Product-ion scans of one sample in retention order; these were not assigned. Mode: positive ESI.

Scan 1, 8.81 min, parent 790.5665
86.0970 5
125.0028 5
146.9827 8
184.0732 100
185.0768 11
585.5388 3
603.5337 24
604.5439 10
605.5516 5
731.4973 8
732.5035 6
733.5208 4
790.5615 9

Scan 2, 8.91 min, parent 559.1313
357.0693 1
559.1318 100

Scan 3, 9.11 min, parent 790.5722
125.0018 5
146.9823 8
184.0738 100
185.0764 10
603.5364 28
604.5397 10
606.5531 4
607.5070 3
731.4928 9
732.4968 4
790.5668 10

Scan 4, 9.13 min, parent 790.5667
146.9826 6
184.0727 100
185.0765 5
603.5368 17
604.5367 9
605.5507 3
731.4959 14
732.5040 4
790.5684 9

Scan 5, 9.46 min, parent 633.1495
226.9539 2
633.1497 100

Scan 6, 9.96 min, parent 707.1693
200.9569 7
707.1689 100

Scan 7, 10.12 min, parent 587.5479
346.7875 3
587.5484 100

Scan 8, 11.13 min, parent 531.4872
90.9775 14
135.0033 3
158.9647 21
200.9519 6
226.9517 9
531.4861 100

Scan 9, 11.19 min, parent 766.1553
158.9644 17
184.0748 22
200.9562 12
216.9209 13
226.9513 49
317.8825 10
766.1573 100

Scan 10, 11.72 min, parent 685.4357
685.4357 100

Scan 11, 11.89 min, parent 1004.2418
216.9237 3
226.9496 3
355.0732 3
1004.2415 100

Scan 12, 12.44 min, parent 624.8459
216.9167 3
226.9530 3
393.9717 2
455.9863 3
477.9862 3
540.0037 11
558.0110 3
622.0280 100
623.0325 18

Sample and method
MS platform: maXis
Method: C18 RP-UHPLC, positive ESI, maXis Impact
Run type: blank
Study: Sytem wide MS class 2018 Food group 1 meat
